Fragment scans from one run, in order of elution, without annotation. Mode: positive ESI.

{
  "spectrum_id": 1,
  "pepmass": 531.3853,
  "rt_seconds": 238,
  "peaks": [[531.3848, 999], [529.3397, 51], [529.2665, 34], [507.2762, 105], [435.2462, 31], [357.1440, 36], [137.0725, 29], [105.0406, 31]]
}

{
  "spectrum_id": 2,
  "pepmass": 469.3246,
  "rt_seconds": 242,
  "peaks": [[469.3244, 999], [467.2810, 87], [467.1988, 50], [432.1648, 201], [431.1715, 66], [430.1637, 111], [423.1617, 50], [397.1930, 50], [381.3795, 75], [380.3802, 162], [329.1625, 60], [249.0986, 51], [187.0150, 67], [123.0555, 64]]
}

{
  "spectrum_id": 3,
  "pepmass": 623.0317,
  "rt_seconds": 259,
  "peaks": [[623.0319, 999], [558.0154, 282], [541.0056, 95], [540.0042, 820], [477.9860, 330], [475.9899, 169], [457.9784, 55], [455.9836, 176], [415.9667, 120], [413.9702, 116], [393.9644, 198], [351.9513, 77], [331.9450, 102], [289.9307, 61]]
}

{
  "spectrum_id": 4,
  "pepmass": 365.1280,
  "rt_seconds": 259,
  "peaks": [[365.1257, 322], [363.2134, 135], [363.1513, 192], [359.2504, 138], [149.0005, 999]]
}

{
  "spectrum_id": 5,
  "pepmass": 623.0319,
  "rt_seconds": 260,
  "peaks": [[623.0320, 999], [558.0147, 253], [541.0071, 96], [540.0037, 809], [477.9856, 324], [475.9887, 170], [457.9799, 55], [455.9822, 167], [415.9667, 116], [413.9711, 110], [393.9632, 190], [351.9518, 67], [331.9440, 100], [289.9320, 67]]
}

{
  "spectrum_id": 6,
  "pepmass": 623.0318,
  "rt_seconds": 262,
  "peaks": [[623.0314, 999], [558.0148, 250], [541.0070, 100], [540.0043, 799], [477.9855, 311], [475.9900, 160], [457.9784, 51], [455.9833, 154], [415.9677, 94], [413.9713, 108], [393.9639, 176], [351.9516, 66], [331.9443, 89], [289.9311, 57]]
}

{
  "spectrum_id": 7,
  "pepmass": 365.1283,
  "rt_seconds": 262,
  "peaks": [[365.1292, 267], [363.1481, 122], [227.0079, 102], [203.0354, 75], [150.0038, 156], [148.9996, 999], [95.0590, 75]]
}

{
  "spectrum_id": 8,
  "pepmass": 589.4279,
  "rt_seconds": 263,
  "peaks": [[589.4274, 999], [587.4430, 83], [587.2281, 59], [559.0075, 71], [558.0104, 160], [412.3532, 56], [411.3560, 129], [247.1935, 59], [195.0421, 53], [105.0430, 72]]
}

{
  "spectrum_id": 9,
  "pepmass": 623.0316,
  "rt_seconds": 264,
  "peaks": [[623.0312, 999], [558.0148, 261], [541.0074, 93], [540.0041, 767], [477.9849, 308], [475.9907, 159], [457.9794, 50], [455.9827, 153], [415.9669, 108], [413.9711, 121], [393.9634, 180], [351.9521, 63], [331.9443, 83], [289.9319, 53]]
}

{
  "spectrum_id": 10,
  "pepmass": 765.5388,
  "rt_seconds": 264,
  "peaks": [[765.5345, 999], [763.5317, 99], [763.3972, 55], [762.6795, 51], [437.1868, 47], [421.2274, 59], [319.1081, 49]]
}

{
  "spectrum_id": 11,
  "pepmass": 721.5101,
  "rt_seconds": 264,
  "peaks": [[721.5070, 999], [719.6788, 30], [719.5699, 20], [719.4634, 38], [718.6424, 74], [620.4451, 20], [184.0532, 68]]
}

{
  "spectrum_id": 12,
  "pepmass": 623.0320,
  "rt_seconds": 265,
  "peaks": [[623.0321, 999], [558.0150, 244], [541.0059, 92], [540.0040, 777], [477.9847, 312], [475.9896, 177], [457.9794, 43], [455.9836, 153], [415.9669, 102], [413.9706, 106], [393.9644, 171], [351.9511, 66], [331.9449, 90], [289.9314, 48]]
}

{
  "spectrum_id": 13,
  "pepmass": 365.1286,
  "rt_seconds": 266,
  "peaks": [[365.1268, 675], [148.9998, 999], [109.0741, 139]]
}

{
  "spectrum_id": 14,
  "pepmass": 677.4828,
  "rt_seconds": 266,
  "peaks": [[677.4819, 999], [675.4759, 24], [675.4349, 27], [380.3796, 19], [184.0533, 64]]
}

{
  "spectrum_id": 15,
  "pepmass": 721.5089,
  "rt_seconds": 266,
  "peaks": [[721.5084, 999], [719.6818, 89], [719.5261, 49], [719.4642, 74], [718.6606, 71], [371.1587, 43], [184.0533, 99]]
}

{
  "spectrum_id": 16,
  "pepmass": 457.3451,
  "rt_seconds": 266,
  "peaks": [[457.3459, 999], [455.2794, 53], [455.2278, 65], [422.2063, 142], [421.2051, 41], [420.2050, 263], [340.1609, 52], [338.1613, 123], [302.1806, 76], [247.0798, 38], [176.1089, 70]]
}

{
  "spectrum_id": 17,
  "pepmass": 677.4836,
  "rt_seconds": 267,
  "peaks": [[677.4819, 999], [675.4963, 47], [675.4273, 24], [675.2971, 23], [674.5478, 36], [221.1372, 28], [184.0523, 91], [145.0807, 23], [105.0422, 23]]
}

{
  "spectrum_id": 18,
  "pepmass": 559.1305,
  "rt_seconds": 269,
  "peaks": [[559.1288, 999], [556.5847, 53], [371.2439, 60], [371.1599, 55], [358.0628, 77], [357.0623, 58], [356.0606, 88], [355.0668, 77], [300.0486, 65], [286.9992, 52], [227.0267, 63], [226.0313, 64], [223.0768, 55], [179.0450, 45]]
}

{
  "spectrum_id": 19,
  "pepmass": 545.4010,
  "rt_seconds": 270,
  "peaks": [[545.4003, 999], [543.5571, 13], [543.3911, 19], [543.2490, 10], [542.5659, 21], [529.4785, 45], [528.4736, 61], [494.0034, 10], [304.2558, 15], [201.1485, 11], [191.1608, 10], [137.1119, 13], [121.0758, 14], [95.0578, 13]]
}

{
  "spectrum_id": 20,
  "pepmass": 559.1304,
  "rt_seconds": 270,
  "peaks": [[559.1296, 999], [557.4308, 62], [557.3577, 56], [358.0579, 73], [357.0576, 113], [355.0618, 53], [301.0519, 134], [299.0523, 68], [286.9956, 52], [227.0180, 50], [225.0344, 61], [224.0487, 76], [223.0451, 63], [123.0163, 64]]
}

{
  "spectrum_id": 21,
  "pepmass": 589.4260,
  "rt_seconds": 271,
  "peaks": [[589.4283, 999], [587.5376, 21], [587.4751, 22], [587.4034, 21], [587.2968, 21], [586.4402, 31], [558.0128, 88], [371.1494, 19], [335.1675, 19], [195.0839, 21], [184.0559, 19]]
}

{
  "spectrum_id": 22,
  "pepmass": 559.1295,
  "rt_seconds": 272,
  "peaks": [[559.1296, 999], [557.4070, 43], [556.5234, 36], [358.0555, 58], [357.0555, 97], [356.0589, 54], [305.0089, 36], [301.0510, 104], [300.0504, 40], [299.0476, 41], [227.0273, 55], [225.0422, 62], [224.0471, 44], [223.0469, 51]]
}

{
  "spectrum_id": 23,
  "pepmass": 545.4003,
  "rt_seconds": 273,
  "peaks": [[545.4004, 999], [543.5647, 15], [543.4070, 27], [542.5621, 32], [529.4745, 58], [528.4753, 146], [510.4621, 20], [494.0044, 28], [371.1556, 18], [231.1954, 15], [135.0942, 19], [123.0922, 19], [111.0529, 15], [109.0731, 38]]
}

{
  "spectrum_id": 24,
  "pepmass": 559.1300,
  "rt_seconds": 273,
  "peaks": [[559.1293, 999], [556.5773, 35], [358.0602, 46], [357.0600, 87], [356.0640, 42], [301.0480, 83], [300.0538, 34], [286.9937, 53], [284.9977, 49], [227.0243, 54], [225.0316, 54], [224.0463, 72], [223.0474, 88], [123.0167, 34]]
}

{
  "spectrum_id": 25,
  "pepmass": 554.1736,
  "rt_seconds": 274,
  "peaks": [[551.6285, 113], [371.0925, 125], [357.0602, 301], [356.0615, 276], [355.0608, 999], [300.0516, 320], [299.0506, 877], [284.9973, 397], [281.0366, 129], [227.0237, 118], [226.0268, 138], [225.0278, 493], [224.0480, 130], [223.0468, 789]]
}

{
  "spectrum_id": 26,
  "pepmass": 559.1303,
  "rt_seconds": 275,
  "peaks": [[559.1285, 999], [557.4261, 27], [556.5771, 40], [357.0608, 77], [356.0637, 39], [302.0531, 27], [301.0468, 88], [300.0547, 68], [299.0497, 48], [226.0298, 28], [225.0407, 74], [224.0543, 33], [223.0472, 58], [105.0419, 27]]
}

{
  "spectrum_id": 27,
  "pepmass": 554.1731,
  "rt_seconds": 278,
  "peaks": [[551.6300, 171], [372.0963, 101], [357.0587, 207], [356.0623, 425], [355.0614, 913], [300.0527, 233], [299.0511, 999], [286.0000, 136], [284.9991, 578], [281.0356, 242], [226.0292, 112], [225.0268, 687], [224.0481, 229], [223.0460, 923]]
}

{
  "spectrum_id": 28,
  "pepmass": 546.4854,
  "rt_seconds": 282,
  "peaks": [[546.4868, 999], [543.3901, 42], [529.4786, 86], [528.4758, 280], [487.3718, 36], [371.1557, 37], [307.1812, 42], [137.1090, 39], [123.0913, 40], [121.0002, 35], [119.0597, 78], [95.0563, 34]]
}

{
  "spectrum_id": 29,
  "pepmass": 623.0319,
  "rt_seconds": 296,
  "peaks": [[623.0316, 999], [558.0147, 248], [541.0062, 91], [540.0039, 729], [477.9854, 283], [475.9900, 158], [457.9761, 42], [455.9825, 136], [415.9668, 99], [413.9706, 105], [393.9640, 149], [351.9520, 63], [331.9449, 86], [289.9308, 49]]
}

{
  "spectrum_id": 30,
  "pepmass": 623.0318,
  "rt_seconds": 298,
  "peaks": [[623.0312, 999], [558.0152, 273], [541.0060, 99], [540.0044, 825], [477.9855, 334], [475.9892, 178], [455.9830, 158], [415.9664, 116], [413.9716, 118], [393.9640, 180], [353.9479, 45], [351.9513, 73], [331.9443, 100], [289.9308, 56]]
}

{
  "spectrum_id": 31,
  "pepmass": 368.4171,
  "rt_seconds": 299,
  "peaks": [[368.4180, 999], [325.3200, 24], [324.3170, 86], [299.0478, 34], [284.9952, 66], [283.2463, 24], [268.2498, 100], [261.0542, 23], [251.1127, 22], [166.0565, 41], [109.0730, 27], [105.0391, 33], [91.0261, 25]]
}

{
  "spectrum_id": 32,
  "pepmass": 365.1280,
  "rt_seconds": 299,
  "peaks": [[363.1583, 176], [324.3562, 193], [150.0026, 142], [148.9998, 999]]
}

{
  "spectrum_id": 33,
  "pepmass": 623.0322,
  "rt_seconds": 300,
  "peaks": [[623.0313, 999], [558.0157, 281], [541.0073, 104], [540.0043, 836], [477.9852, 321], [475.9898, 187], [457.9797, 50], [455.9838, 168], [415.9659, 128], [413.9717, 124], [393.9642, 190], [351.9514, 74], [331.9441, 94], [289.9320, 60]]
}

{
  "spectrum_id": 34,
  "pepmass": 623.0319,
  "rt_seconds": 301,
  "peaks": [[623.0314, 999], [558.0151, 257], [541.0070, 98], [540.0036, 809], [477.9856, 304], [475.9898, 193], [455.9825, 149], [415.9673, 109], [413.9715, 112], [393.9644, 175], [353.9493, 42], [351.9519, 66], [331.9440, 99], [289.9319, 51]]
}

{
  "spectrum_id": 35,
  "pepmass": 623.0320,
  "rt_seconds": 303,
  "peaks": [[623.0314, 999], [558.0150, 267], [541.0082, 96], [540.0035, 782], [477.9854, 326], [475.9892, 181], [457.9792, 44], [455.9827, 147], [415.9663, 115], [413.9712, 109], [393.9638, 188], [351.9514, 82], [331.9440, 87], [289.9305, 54]]
}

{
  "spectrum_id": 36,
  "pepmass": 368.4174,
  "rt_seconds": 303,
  "peaks": [[368.4159, 999], [324.3140, 116], [303.0038, 33], [299.0477, 44], [285.0008, 59], [268.2498, 70], [268.0017, 31], [166.0550, 46], [137.0369, 34]]
}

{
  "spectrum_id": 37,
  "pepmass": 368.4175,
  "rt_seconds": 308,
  "peaks": [[368.4171, 999], [325.3258, 65], [324.3172, 151], [284.9961, 43], [268.2553, 67]]
}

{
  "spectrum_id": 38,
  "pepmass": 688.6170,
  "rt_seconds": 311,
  "peaks": [[688.6185, 999], [686.6689, 199], [686.5089, 78], [685.6688, 204], [685.5639, 49], [685.4443, 129], [599.5776, 88], [411.1110, 149], [391.1021, 67], [379.0846, 115], [184.0539, 123], [105.0409, 67], [104.0348, 45], [95.0552, 56]]
}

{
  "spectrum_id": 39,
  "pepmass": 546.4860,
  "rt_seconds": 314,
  "peaks": [[546.4837, 999], [544.5573, 63], [544.4894, 74], [544.4270, 122], [543.5748, 128], [543.4138, 204], [529.4777, 106], [528.4775, 141], [510.4623, 65], [494.0037, 113], [137.1071, 61], [137.0338, 58], [111.0532, 69], [105.0419, 113]]
}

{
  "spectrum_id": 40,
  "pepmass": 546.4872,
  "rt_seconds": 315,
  "peaks": [[546.4875, 999], [544.5444, 56], [544.4769, 61], [544.4171, 94], [543.5669, 128], [543.4056, 122], [529.4804, 102], [528.4749, 278], [474.3894, 51], [297.1177, 58], [223.0842, 54], [193.0728, 63], [153.0287, 56], [107.0566, 63]]
}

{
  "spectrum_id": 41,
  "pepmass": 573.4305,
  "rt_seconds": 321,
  "peaks": [[573.4313, 999], [571.6033, 69], [571.4404, 47], [571.3704, 55], [570.5952, 163], [570.5499, 66], [515.4066, 30], [293.1778, 40], [156.1154, 30], [156.0802, 29], [145.0787, 30], [105.0424, 56], [91.0279, 29]]
}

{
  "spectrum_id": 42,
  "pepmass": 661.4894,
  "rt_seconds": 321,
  "peaks": [[661.4868, 999], [659.4954, 96], [658.6366, 92], [658.5599, 59], [658.4901, 55], [658.4515, 64], [571.5476, 72], [551.3342, 69], [495.2595, 128], [439.1924, 55], [387.1107, 50], [327.0911, 47], [224.1488, 62], [105.0425, 52]]
}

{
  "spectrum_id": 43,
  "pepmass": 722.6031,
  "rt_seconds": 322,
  "peaks": [[722.6035, 999], [720.6685, 157], [720.5939, 108], [720.4776, 59], [719.6543, 288], [719.5453, 77], [719.4515, 49], [685.4386, 67], [600.5765, 67], [599.5818, 92], [537.4889, 93], [443.1005, 67], [123.0174, 52], [105.0418, 116]]
}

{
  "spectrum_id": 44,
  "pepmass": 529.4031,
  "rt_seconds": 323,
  "peaks": [[529.4067, 999], [527.5424, 34], [527.3951, 44], [527.3365, 60], [473.3878, 42], [197.0592, 27], [181.0654, 27], [156.1151, 53], [125.0709, 36], [109.0740, 35]]
}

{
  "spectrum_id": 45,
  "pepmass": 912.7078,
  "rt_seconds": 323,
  "peaks": [[912.7071, 999], [910.7024, 67], [909.6623, 53], [909.5591, 53], [616.3882, 115], [607.2413, 45], [510.3852, 133], [470.3443, 45], [469.3227, 184], [376.2025, 52], [262.1289, 39], [224.1473, 63], [184.0532, 56], [104.0797, 97]]
}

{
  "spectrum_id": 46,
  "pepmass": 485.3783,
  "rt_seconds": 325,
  "peaks": [[485.3795, 999], [483.3039, 120], [482.2777, 35], [329.1619, 66], [209.0621, 38], [85.0697, 35]]
}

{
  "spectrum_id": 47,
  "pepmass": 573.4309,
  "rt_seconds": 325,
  "peaks": [[573.4329, 999], [571.5986, 188], [571.4291, 69], [571.3897, 46], [570.5948, 241], [570.5188, 53], [570.4465, 48], [487.4851, 44], [447.2965, 43], [181.0643, 48], [149.1091, 47]]
}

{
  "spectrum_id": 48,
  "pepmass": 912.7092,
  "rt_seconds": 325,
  "peaks": [[912.7097, 999], [910.6345, 50], [909.6250, 61], [672.5165, 45], [616.3864, 68], [607.2523, 47], [510.3889, 170], [469.3270, 88], [437.1888, 62], [262.1281, 93], [224.1441, 55], [184.0546, 65], [165.1081, 68], [104.0794, 201]]
}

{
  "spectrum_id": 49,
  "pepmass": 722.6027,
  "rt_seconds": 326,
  "peaks": [[722.5998, 999], [720.6607, 269], [720.5522, 110], [720.4575, 57], [719.6483, 249], [719.5568, 99], [719.5015, 56], [600.5773, 51], [599.5712, 84], [538.4857, 91], [537.4814, 114], [443.1021, 120], [105.0406, 81], [104.0339, 90]]
}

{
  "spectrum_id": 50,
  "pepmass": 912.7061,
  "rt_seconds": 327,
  "peaks": [[912.7074, 999], [910.6949, 75], [910.6050, 49], [909.6983, 59], [892.8362, 46], [799.6183, 46], [616.4008, 55], [591.2617, 61], [510.3842, 119], [469.3291, 49], [376.2056, 59], [224.1484, 67], [184.0549, 76], [104.0791, 139]]
}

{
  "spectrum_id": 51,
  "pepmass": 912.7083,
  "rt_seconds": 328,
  "peaks": [[912.7030, 999], [910.7144, 46], [909.5862, 52], [823.6337, 41], [799.6251, 53], [637.2648, 42], [616.3995, 96], [510.3902, 138], [469.3247, 211], [376.2076, 56], [262.1274, 87], [224.1505, 62], [184.0557, 77], [104.0787, 150]]
}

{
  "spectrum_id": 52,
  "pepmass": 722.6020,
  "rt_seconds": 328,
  "peaks": [[722.6046, 999], [720.6591, 258], [720.5607, 82], [720.4615, 67], [719.6569, 231], [719.5822, 90], [719.5328, 55], [719.4855, 59], [599.5750, 84], [538.4832, 63], [537.4863, 194], [184.0535, 92], [105.0422, 176], [95.0563, 71]]
}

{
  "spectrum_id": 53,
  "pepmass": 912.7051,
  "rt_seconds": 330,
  "peaks": [[912.7062, 999], [910.7371, 77], [910.6723, 46], [910.5853, 44], [909.6384, 42], [639.2853, 47], [616.3877, 87], [510.3888, 122], [469.3206, 110], [376.2049, 42], [262.1266, 52], [224.1511, 55], [184.0522, 105], [104.0800, 50]]
}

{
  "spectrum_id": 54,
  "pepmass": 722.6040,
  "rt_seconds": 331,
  "peaks": [[722.6011, 999], [720.6609, 200], [720.5866, 76], [720.5468, 56], [720.4761, 54], [719.6503, 264], [719.5507, 80], [719.5032, 60], [599.5728, 69], [538.4861, 124], [537.4857, 248], [184.0536, 84], [105.0427, 104], [104.0340, 104]]
}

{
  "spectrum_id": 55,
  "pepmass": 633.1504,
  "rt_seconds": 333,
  "peaks": [[633.1508, 999], [631.5989, 55], [631.5724, 51], [631.4756, 59], [631.4046, 62], [630.5795, 51], [433.2274, 81], [358.0631, 60], [357.0609, 156], [356.0597, 50], [355.0616, 60], [299.0495, 62], [284.9975, 57], [223.0446, 63]]
}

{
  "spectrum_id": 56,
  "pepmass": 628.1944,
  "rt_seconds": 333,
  "peaks": [[626.5541, 104], [625.0393, 181], [371.0927, 270], [360.0228, 162], [359.0210, 275], [357.0588, 315], [356.0632, 338], [355.0624, 999], [301.0523, 100], [299.0510, 536], [284.9971, 361], [281.0406, 117], [225.0270, 255], [223.0473, 662]]
}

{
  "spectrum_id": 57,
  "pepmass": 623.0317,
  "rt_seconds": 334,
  "peaks": [[623.0319, 999], [558.0149, 230], [541.0064, 96], [540.0038, 755], [477.9863, 283], [475.9897, 154], [457.9788, 42], [455.9818, 139], [415.9664, 91], [413.9707, 108], [393.9642, 146], [351.9506, 61], [331.9438, 83], [289.9321, 43]]
}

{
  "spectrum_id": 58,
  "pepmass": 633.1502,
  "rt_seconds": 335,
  "peaks": [[633.1492, 999], [631.4769, 85], [361.0167, 59], [358.0577, 45], [357.0587, 124], [356.0598, 65], [355.0605, 62], [339.2810, 36], [301.0502, 54], [299.0532, 36], [225.0435, 52], [224.0492, 49], [223.0474, 89], [167.0331, 35]]
}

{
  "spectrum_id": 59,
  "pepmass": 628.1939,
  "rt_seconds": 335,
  "peaks": [[429.0838, 114], [371.0951, 175], [360.0195, 97], [359.0193, 235], [357.0603, 178], [356.0609, 285], [355.0613, 999], [300.0518, 109], [299.0506, 500], [284.9976, 396], [225.0271, 173], [224.0487, 118], [223.0472, 516], [167.0338, 120]]
}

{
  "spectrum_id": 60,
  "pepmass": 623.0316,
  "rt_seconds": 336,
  "peaks": [[623.0314, 999], [558.0151, 242], [541.0063, 96], [540.0042, 738], [478.9860, 40], [477.9862, 283], [475.9901, 149], [457.9781, 47], [455.9832, 129], [415.9676, 100], [413.9705, 98], [393.9641, 140], [351.9512, 52], [331.9445, 83]]
}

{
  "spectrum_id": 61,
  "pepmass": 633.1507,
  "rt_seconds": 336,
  "peaks": [[633.1495, 999], [631.4653, 34], [361.0195, 43], [358.0600, 68], [357.0593, 206], [356.0644, 74], [355.0612, 100], [301.0492, 65], [300.0515, 33], [299.0514, 74], [286.9940, 50], [225.0435, 68], [224.0486, 40], [223.0482, 110]]
}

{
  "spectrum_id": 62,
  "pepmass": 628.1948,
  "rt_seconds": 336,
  "peaks": [[429.0822, 112], [372.0943, 97], [371.0931, 221], [359.0202, 283], [357.0588, 181], [356.0612, 360], [355.0618, 999], [300.0515, 137], [299.0513, 561], [284.9974, 370], [225.0274, 213], [224.0478, 136], [223.0474, 517], [167.0349, 118]]
}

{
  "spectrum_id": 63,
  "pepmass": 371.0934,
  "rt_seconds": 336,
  "peaks": [[369.4185, 420], [368.4167, 999], [300.0536, 82], [299.0494, 178], [287.0004, 105], [284.9997, 407], [283.2499, 76], [268.9659, 102], [268.2493, 273], [267.9822, 69], [266.9843, 143], [167.0344, 60], [166.0580, 58], [91.0255, 123]]
}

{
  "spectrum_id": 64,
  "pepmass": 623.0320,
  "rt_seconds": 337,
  "peaks": [[623.0316, 999], [558.0148, 227], [541.0065, 81], [540.0042, 752], [477.9858, 282], [475.9897, 154], [457.9781, 40], [455.9829, 128], [415.9669, 103], [413.9712, 101], [393.9640, 157], [351.9514, 48], [331.9443, 81], [289.9306, 52]]
}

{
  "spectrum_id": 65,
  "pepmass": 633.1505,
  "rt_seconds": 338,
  "peaks": [[633.1509, 999], [361.0198, 48], [360.0231, 38], [358.0610, 60], [357.0593, 148], [356.0624, 81], [355.0617, 97], [339.2841, 36], [301.0509, 58], [300.0513, 45], [286.9953, 46], [225.0380, 49], [224.0488, 42], [223.0491, 54]]
}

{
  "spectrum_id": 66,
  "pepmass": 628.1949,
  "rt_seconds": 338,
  "peaks": [[429.0857, 83], [371.0935, 228], [359.0196, 251], [357.0582, 180], [356.0622, 308], [355.0607, 999], [301.0494, 81], [300.0513, 135], [299.0509, 462], [284.9979, 402], [225.0280, 259], [224.0490, 107], [223.0471, 530], [167.0346, 93]]
}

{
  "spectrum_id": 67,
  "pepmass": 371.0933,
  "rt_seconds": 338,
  "peaks": [[369.4215, 591], [368.4188, 999], [324.3193, 137], [303.0057, 55], [299.0515, 171], [285.9999, 114], [284.9970, 206], [269.2550, 53], [268.9651, 114], [268.2484, 176], [266.9866, 99], [169.0130, 63], [91.0277, 77], [73.0144, 60]]
}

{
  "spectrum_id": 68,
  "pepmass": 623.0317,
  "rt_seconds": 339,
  "peaks": [[623.0312, 999], [558.0149, 268], [541.0067, 99], [540.0041, 827], [477.9852, 323], [475.9893, 166], [457.9795, 47], [455.9823, 159], [415.9666, 105], [413.9698, 112], [393.9637, 182], [351.9514, 64], [331.9449, 94], [289.9319, 49]]
}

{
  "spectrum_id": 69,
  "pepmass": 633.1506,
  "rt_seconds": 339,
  "peaks": [[633.1505, 999], [631.4902, 40], [361.0162, 57], [360.0209, 40], [357.0589, 174], [356.0607, 53], [355.0633, 100], [301.0487, 62], [299.0512, 74], [286.9966, 63], [284.9961, 66], [225.0435, 50], [224.0490, 47], [223.0482, 61]]
}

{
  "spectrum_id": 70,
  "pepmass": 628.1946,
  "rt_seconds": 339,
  "peaks": [[371.0937, 194], [359.0200, 271], [357.0600, 221], [356.0616, 334], [355.0616, 999], [303.0091, 92], [300.0515, 170], [299.0510, 547], [285.9990, 92], [284.9975, 406], [225.0278, 262], [224.0484, 113], [223.0476, 519], [167.0345, 101]]
}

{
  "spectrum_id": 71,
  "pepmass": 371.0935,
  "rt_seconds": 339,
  "peaks": [[369.4221, 480], [368.4177, 999], [324.3127, 58], [299.0482, 111], [285.9901, 44], [285.0003, 221], [268.9648, 48], [268.2497, 236], [266.9864, 91], [167.0324, 50], [157.0775, 44], [105.0418, 44], [91.0268, 58], [73.0142, 68]]
}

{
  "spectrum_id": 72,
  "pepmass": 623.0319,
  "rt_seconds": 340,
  "peaks": [[623.0315, 999], [558.0150, 288], [541.0084, 106], [540.0037, 821], [477.9853, 324], [475.9909, 177], [457.9784, 45], [455.9824, 152], [415.9670, 125], [413.9711, 113], [393.9630, 187], [351.9512, 78], [331.9439, 107], [289.9312, 67]]
}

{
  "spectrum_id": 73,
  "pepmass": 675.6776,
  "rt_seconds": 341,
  "peaks": [[673.6683, 112], [673.6064, 87], [673.5570, 110], [673.2965, 84], [672.6559, 213], [585.5586, 119], [339.3363, 205], [338.3318, 999], [322.3119, 91], [321.3043, 285], [303.2936, 240], [156.1158, 92], [114.0647, 91], [109.0733, 89]]
}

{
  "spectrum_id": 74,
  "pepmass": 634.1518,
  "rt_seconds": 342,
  "peaks": [[634.1501, 999], [632.6046, 136], [632.5421, 72], [632.4778, 58], [631.5806, 68], [631.5082, 82], [631.4489, 80], [358.0660, 75], [357.0597, 95], [356.0618, 70], [339.2797, 61], [286.9932, 76], [225.0472, 85], [97.0722, 49]]
}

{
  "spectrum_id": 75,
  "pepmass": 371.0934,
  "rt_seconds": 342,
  "peaks": [[369.4234, 239], [368.4173, 999], [368.3785, 43], [324.3160, 70], [299.0519, 78], [284.9972, 110], [283.2511, 68], [269.2536, 38], [268.9634, 44], [268.2473, 48], [73.0135, 34]]
}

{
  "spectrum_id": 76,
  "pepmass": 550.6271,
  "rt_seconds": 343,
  "peaks": [[550.6274, 999], [548.5117, 35], [548.3632, 24], [547.4962, 26], [547.4571, 23], [493.9997, 24], [475.9934, 22], [462.3882, 22], [298.3351, 23], [296.3169, 21], [197.1122, 19], [123.0909, 19], [109.0766, 26], [105.0423, 30]]
}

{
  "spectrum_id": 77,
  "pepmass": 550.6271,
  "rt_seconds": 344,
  "peaks": [[550.6268, 999], [548.4898, 50], [548.3927, 43], [548.2878, 25], [547.4869, 48], [547.4294, 25], [494.0038, 28], [444.3801, 37], [275.0955, 24], [250.1396, 23], [142.0265, 28], [123.0918, 33], [119.0604, 27], [105.0420, 52]]
}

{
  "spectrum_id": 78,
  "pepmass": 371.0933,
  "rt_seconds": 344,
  "peaks": [[369.4221, 397], [368.4176, 999], [325.3199, 66], [324.3147, 84], [304.0076, 35], [299.0540, 80], [285.0007, 85], [268.2495, 191], [266.9864, 31], [181.0666, 46], [167.0342, 40]]
}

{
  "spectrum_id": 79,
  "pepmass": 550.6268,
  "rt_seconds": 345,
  "peaks": [[550.6266, 999], [548.5060, 34], [548.4648, 24], [547.4738, 26], [444.3813, 45], [298.3372, 33], [264.2516, 21], [255.1051, 20], [237.0975, 23], [137.1081, 19], [121.0742, 23], [107.0586, 23], [105.0414, 24], [95.0573, 23]]
}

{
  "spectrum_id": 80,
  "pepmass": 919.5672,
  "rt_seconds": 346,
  "peaks": [[919.5543, 347], [917.6854, 189], [917.5818, 223], [916.6844, 401], [643.2381, 232], [642.2634, 413], [641.2590, 999], [625.2200, 350], [623.2500, 195], [591.2193, 439], [510.3879, 195], [224.1492, 589], [184.0524, 184], [104.0774, 208]]
}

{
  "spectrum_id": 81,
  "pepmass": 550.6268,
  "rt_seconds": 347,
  "peaks": [[550.6273, 999], [548.5175, 46], [547.4867, 39], [462.3893, 22], [444.3714, 23], [298.3362, 19], [189.1441, 16], [159.0943, 17], [145.0772, 15], [135.0926, 26], [123.0911, 18], [119.0584, 18], [107.0573, 18], [105.0431, 27]]
}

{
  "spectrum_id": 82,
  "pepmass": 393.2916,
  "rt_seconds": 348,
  "peaks": [[393.2887, 51], [167.0119, 36], [150.0044, 82], [149.0003, 999], [134.0693, 33]]
}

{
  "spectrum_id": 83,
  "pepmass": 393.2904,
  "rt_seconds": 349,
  "peaks": [[393.2896, 168], [167.0128, 26], [151.0034, 25], [150.0032, 141], [149.0007, 999], [134.0726, 87], [121.0015, 26]]
}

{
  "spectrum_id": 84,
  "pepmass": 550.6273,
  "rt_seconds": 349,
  "peaks": [[550.6273, 999], [548.5184, 27], [548.4545, 20], [547.4911, 37], [547.4385, 18], [547.3550, 17], [493.9999, 16], [462.3898, 22], [444.3738, 48], [299.3401, 19], [298.3362, 38], [145.0767, 23], [121.0769, 17], [105.0410, 19]]
}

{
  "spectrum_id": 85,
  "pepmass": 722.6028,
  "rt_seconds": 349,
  "peaks": [[722.6038, 999], [720.6608, 183], [720.5979, 47], [720.5184, 37], [719.6517, 241], [719.5624, 32], [719.4664, 34], [600.5281, 35], [599.5781, 94], [538.4930, 32], [537.4880, 96], [184.0529, 66], [105.0418, 178], [104.0337, 97]]
}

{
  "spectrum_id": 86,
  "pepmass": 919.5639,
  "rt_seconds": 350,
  "peaks": [[919.5627, 475], [917.6813, 245], [916.6833, 424], [643.2297, 506], [642.2611, 442], [641.2615, 999], [627.2349, 264], [625.2588, 225], [625.2189, 226], [623.2484, 280], [591.2179, 277], [510.3882, 264], [224.1492, 500], [104.0783, 237]]
}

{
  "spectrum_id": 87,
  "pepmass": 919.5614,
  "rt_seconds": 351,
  "peaks": [[919.5638, 506], [917.6844, 295], [917.5786, 264], [916.6880, 315], [643.2375, 520], [642.2662, 437], [641.2623, 999], [639.2738, 247], [627.2457, 300], [625.2191, 366], [623.2538, 237], [591.2261, 291], [224.1470, 402], [104.0789, 318]]
}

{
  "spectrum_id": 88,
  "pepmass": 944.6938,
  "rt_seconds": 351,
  "peaks": [[944.6983, 999], [942.7603, 90], [941.7440, 175], [649.3969, 224], [649.2289, 100], [617.3998, 148], [616.3917, 162], [558.3861, 115], [545.3564, 99], [459.3132, 123], [431.2805, 142], [422.2291, 92], [366.1696, 153], [206.1367, 95]]
}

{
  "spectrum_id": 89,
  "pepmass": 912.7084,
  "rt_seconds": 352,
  "peaks": [[912.7050, 999], [910.7678, 23], [910.6653, 43], [910.5953, 23], [909.5854, 25], [800.6169, 27], [799.6121, 22], [616.3895, 36], [510.3823, 24], [503.3027, 44], [376.2018, 30], [262.1293, 42], [224.1500, 31], [104.0797, 33]]
}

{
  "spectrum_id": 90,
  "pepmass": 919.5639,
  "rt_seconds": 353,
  "peaks": [[919.5625, 385], [917.6852, 253], [917.5842, 194], [916.6808, 263], [643.2343, 298], [642.2629, 439], [641.2623, 999], [635.2858, 218], [627.2311, 203], [625.2252, 403], [623.2487, 157], [597.2719, 210], [591.2296, 250], [224.1497, 662]]
}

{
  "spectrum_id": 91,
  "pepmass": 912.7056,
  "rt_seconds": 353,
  "peaks": [[912.7048, 999], [910.7526, 36], [910.6507, 42], [909.6360, 32], [799.6248, 24], [672.5212, 23], [616.3898, 59], [591.2530, 21], [510.3877, 40], [503.3101, 34], [376.2046, 37], [262.1285, 50], [224.1484, 39], [104.0777, 22]]
}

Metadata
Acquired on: impact HD
Run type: blank
Study: Moorena bouillonii extracts
